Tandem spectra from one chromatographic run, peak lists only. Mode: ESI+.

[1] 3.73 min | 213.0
134.0 100
125.0 59
134.5 55
143.0 52
134.9 48
116.0 45
144.5 41
212.9 41
98.0 40
136.5 31
116.5 31
164.0 30
173.0 30
192.5 30
107.0 28
153.0 28
169.0 28
105.0 27
50.4 26
70.3 25
157.0 25
89.0 24
116.9 24
138.9 22
175.0 22
198.0 22
126.0 22
195.9 21

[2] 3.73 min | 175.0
139.0 100
175.0 81
136.9 38
121.0 34
157.0 34
172.5 34
54.7 33
134.0 33
153.0 32
107.5 32
99.0 30
110.8 30
163.0 30
118.9 29
125.0 29
122.9 28
154.0 28
141.0 26
61.8 26
137.0 26
145.7 25
168.6 25
59.3 24
116.9 23
125.0 23
159.0 23
171.0 22
120.9 21

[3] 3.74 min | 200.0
175.0 100
157.0 51
121.0 39
122.9 36
141.0 32
177.0 27
66.7 24
80.5 24
186.9 22
124.0 22
126.6 20
86.4 18
142.9 18
166.7 18
63.1 18
140.0 18
53.6 18
156.8 17
78.0 17
153.0 17
178.9 17
121.9 16
139.0 16
159.0 16
93.3 16
105.0 16
117.9 16
70.8 15

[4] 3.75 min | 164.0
134.0 100
107.0 63
117.0 63
143.0 62
164.0 59
133.9 58
125.5 54
135.0 49
98.0 47
116.9 46
126.0 46
157.0 46
125.0 43
148.0 42
116.0 41
116.5 41
49.7 36
138.0 35
134.9 30
157.1 22
134.3 20
160.9 16
122.4 15
135.0 13

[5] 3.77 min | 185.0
108.0 100
153.0 91
143.0 71
89.0 68
125.0 67
144.0 66
157.0 66
134.0 65
134.9 64
117.0 61
98.0 60
107.0 59
125.5 59
134.5 59
126.0 54
116.0 53
114.0 52
116.5 52
175.0 50
127.0 47
116.9 43
157.0 43
136.9 41
105.0 40
125.5 36
139.0 34
111.1 23
97.9 21

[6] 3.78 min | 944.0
944.0 100
442.5 58
498.5 49
242.1 45
903.0 45
265.4 43
338.2 43
870.6 43
808.6 42
331.5 37
944.1 36
480.8 35
451.5 32
654.3 32
827.2 32
176.0 31
661.7 30
499.0 28
672.3 28
766.6 27
795.0 27
876.8 27
282.1 25
825.1 25
134.0 25
902.0 25
694.8 24
276.1 22

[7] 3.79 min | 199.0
157.0 100
139.0 64
116.9 43
122.9 42
175.0 41
159.0 39
177.0 35
141.0 29
91.3 26
117.9 26
141.5 25
74.9 24
91.3 24
156.4 24
161.0 24
193.0 24
155.1 23
189.0 23
52.1 22
74.2 22
67.4 22
47.0 21
155.9 20
157.4 20
120.4 19
140.0 19
121.0 19
195.0 19

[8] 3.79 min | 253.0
235.0 100
198.9 86
216.9 44
180.9 43
237.0 36
200.9 33
217.9 32
194.9 30
218.9 28
145.8 26
253.0 26
73.3 21
167.9 21
147.0 20
206.0 19
64.5 19
217.2 19
185.9 18
209.9 18
108.2 18
157.0 18
134.9 17
175.0 17
70.1 16
199.9 16
155.0 16
236.0 16
164.0 16

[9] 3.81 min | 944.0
944.0 100
689.7 46
941.0 38
481.5 37
212.1 36
733.6 36
447.1 35
827.6 34
539.9 32
533.2 29
788.6 29
580.1 27
790.0 27
750.6 26
789.1 26
156.9 26
875.7 26
395.5 23
765.7 22
830.7 22
902.6 22
777.7 21
115.1 20
292.9 19
592.7 19
770.0 18
482.1 18
838.8 18

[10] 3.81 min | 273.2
216.9 100
102.1 71
168.1 55
155.1 43
180.9 42
119.1 40
162.7 39
113.6 39
54.6 37
134.1 37
139.4 35
190.9 35
148.1 33
199.9 33
71.9 31
176.9 31
214.9 31
254.9 29
100.0 29
198.9 29
116.9 28
191.9 28
103.1 26
250.9 26
134.0 26
154.1 26
165.1 25
201.1 25

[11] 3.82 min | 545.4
201.1 100
227.1 75
185.1 67
168.1 60
386.5 55
545.4 50
403.8 38
273.8 38
267.1 35
404.7 35
227.2 35
297.8 33
312.5 33
244.1 31
303.2 31
144.1 31
207.1 31
243.1 31
451.8 31
92.9 30
249.7 30
187.0 29
330.5 29
378.0 29
509.9 29
292.9 28
378.8 27
165.1 27

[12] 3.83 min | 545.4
201.1 100
128.1 41
165.1 41
186.1 38
100.0 38
185.1 36
303.2 36
184.1 34
129.1 34
227.1 33
169.1 28
168.1 26
110.1 26
101.5 25
112.0 24
475.7 24
387.5 23
339.5 23
161.1 22
312.8 22
266.9 21
342.9 21
101.0 21
185.1 21
243.1 21
160.6 21
256.2 21
174.1 20

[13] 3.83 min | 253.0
253.0 100
198.9 82
182.9 80
235.0 71
216.9 67
236.9 66
199.9 57
228.9 56
200.9 51
235.0 45
208.9 43
157.0 42
178.9 42
199.0 42
213.4 42
137.0 41
150.9 41
176.9 41
217.9 41
220.1 41
98.1 41
46.4 39
185.6 39
231.4 39
235.9 39
127.3 38
217.9 37
158.9 36

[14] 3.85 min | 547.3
201.1 100
243.1 81
154.1 56
102.1 50
144.1 34
165.1 24
227.1 23
70.3 23
185.1 21
292.5 19
401.2 18
170.1 17
455.7 17
184.1 17
305.2 17
248.9 16
306.2 16
396.0 16
116.3 15
201.6 15
350.4 15
409.3 15
460.3 15
303.2 15
114.0 15
129.1 15
361.2 15
202.1 15

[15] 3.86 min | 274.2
235.0 100
102.1 58
198.9 46
158.9 44
134.9 40
208.9 39
194.9 33
269.9 28
50.2 27
211.9 26
123.9 25
201.1 25
52.7 23
112.0 23
174.9 23
183.1 23
166.9 22
253.0 22
66.9 22
111.1 22
185.1 22
237.0 21
240.0 21
77.0 21
100.0 21
198.9 21
201.2 21
248.9 20

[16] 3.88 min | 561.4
243.1 100
201.1 92
102.1 77
202.1 60
561.3 42
100.0 33
319.3 32
379.0 32
144.1 31
341.7 31
137.1 30
319.2 30
334.9 30
140.1 29
145.1 29
266.1 29
87.7 28
112.0 28
434.0 28
140.4 27
456.8 27
510.3 27
138.1 27
150.5 27
530.8 27
184.1 26
348.4 26
478.3 26

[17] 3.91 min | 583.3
583.3 100
383.2 39
483.2 26
323.2 25
484.2 19
184.1 18
223.1 17
183.1 17
423.2 16
424.2 16
89.4 16
123.0 15
234.1 15
523.3 15
351.0 14
351.2 14
77.8 13
98.1 13
166.1 13
278.9 13
352.2 13
512.1 13
302.9 13
397.1 13
434.3 13
441.2 13
424.7 13
465.1 13

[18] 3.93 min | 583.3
583.3 100
183.1 60
283.1 58
223.1 53
158.1 50
483.2 49
85.3 46
463.2 46
471.5 44
193.1 43
483.3 43
181.1 42
145.5 42
329.6 39
243.5 38
395.0 38
482.5 37
184.1 37
335.6 37
383.2 37
103.6 35
472.9 35
178.1 34
446.8 34
225.8 33
281.2 33
385.7 32
323.2 32

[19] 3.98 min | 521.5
395.5 100
315.4 39
312.5 37
339.5 37
349.0 37
237.0 37
411.8 36
368.5 35
428.3 35
151.0 35
479.7 35
283.2 34
112.1 34
228.1 34
330.0 33
169.0 32
355.2 32
463.2 32
348.5 32
229.9 29
254.5 29
469.7 29
342.8 28
414.4 28
165.1 28
416.0 28
463.0 28
72.1 27

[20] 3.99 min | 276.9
234.9 100
198.9 66
216.9 47
197.9 45
237.0 41
151.9 37
183.9 33
230.9 32
131.2 32
191.9 32
252.9 32
190.6 31
199.0 31
134.9 29
135.9 28
167.9 27
199.9 27
102.1 26
129.5 26
138.8 25
181.1 25
199.9 25
181.0 24
207.9 23
217.0 23
193.1 23
194.9 23
162.1 22

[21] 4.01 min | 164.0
134.0 100
107.0 67
146.0 67
116.0 61
104.0 60
125.0 58
133.7 54
145.5 50
111.0 47
103.9 42
116.9 40
157.0 39
99.0 36
146.1 35
139.0 34
136.6 23
89.0 13

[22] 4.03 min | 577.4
259.1 100
160.1 49
201.1 43
260.1 30
104.0 29
319.2 27
577.3 21
420.2 15
504.8 14
480.3 13
45.6 13
378.3 13
531.1 13
365.1 12
526.3 12
103.1 12
112.0 12
119.1 12
466.8 12
227.2 11
383.8 11
390.6 11
102.1 11
128.1 11
135.0 11
138.1 11
421.2 11
319.3 11

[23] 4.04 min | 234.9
216.9 100
234.9 62
235.0 49
160.9 44
191.9 39
175.9 38
110.2 36
175.0 33
202.1 33
218.9 31
149.7 31
164.9 31
200.9 31
57.8 30
172.9 30
193.9 30
98.0 29
179.9 29
141.3 28
158.9 28
198.9 28
194.9 26
168.9 22
141.0 22
212.9 22
121.0 21
133.9 21
145.8 21

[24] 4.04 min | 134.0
116.9 100
98.0 76

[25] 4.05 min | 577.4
201.1 100
160.1 93
259.1 74
158.1 56
257.1 49
168.1 38
92.0 37
161.1 36
319.2 31
158.1 27
112.0 27
321.9 27
187.1 26
203.1 26
103.2 25
166.1 25
137.1 24
408.8 24
46.8 24
227.1 23
138.1 22
459.5 22
240.1 22
149.7 21
184.1 21
254.1 21
378.3 21
461.5 21

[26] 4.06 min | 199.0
139.0 100
157.0 89
159.0 73
175.0 53
164.9 41
162.0 36
99.4 33
120.9 33
141.0 32
140.0 31
85.9 31
98.5 31
123.9 31
132.0 31
171.0 31
142.0 29
193.0 29
85.8 27
122.9 27
160.0 27
140.0 26
89.7 25
116.9 25
141.9 25
144.0 25
190.3 25
121.9 24
195.0 23

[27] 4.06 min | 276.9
234.9 100
134.9 71
174.9 57
181.9 45
200.9 44
253.9 43
268.9 42
139.0 41
180.9 40
160.3 39
187.9 39
207.9 39
164.9 38
204.9 38
153.0 38
191.9 37
78.7 36
151.2 36
216.9 36
236.9 35
162.9 34
190.1 33
79.9 32
192.4 32
171.0 30
217.9 29
219.0 29
217.9 28

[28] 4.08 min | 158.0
134.0 100
116.0 88
89.0 34
107.0 32
108.0 32
60.3 31
125.0 29
135.0 28
136.0 28
134.5 27
135.9 26
97.6 26
98.0 26
117.0 24
128.9 24
143.5 24
143.0 24
134.9 21
136.9 21
116.9 20
139.5 20
135.3 12
145.8 11
120.1 6

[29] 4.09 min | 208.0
139.0 100
185.0 77
122.9 60
100.9 59
176.4 55
97.2 54
148.9 54
134.0 53
204.9 51
141.0 48
175.0 47
183.1 45
194.9 45
49.6 42
125.0 41
160.0 35
172.9 35
121.0 32
196.0 21
71.2 10

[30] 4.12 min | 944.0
944.0 100
778.3 46
156.1 44
687.7 44
936.5 43
481.2 42
337.1 40
440.0 36
791.8 34
303.2 33
239.1 33
759.4 30
228.1 29
355.2 29
453.5 29
647.5 29
195.1 28
187.1 27
260.2 27
566.0 27
677.6 26
684.7 26
865.6 26
770.0 25
804.6 25
845.9 25
373.2 25
906.6 25

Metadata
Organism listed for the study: Actinomyces
MS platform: maXis
Study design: Fractions of extracts from 39 marine-derived actinomycete bacterial strains were analysed by LC-MS for natural product discovery. Solvent blanks are interspersed between samples. No experimental comparison is designed.
Dataset: ICBG Stuffs Upload
Accession: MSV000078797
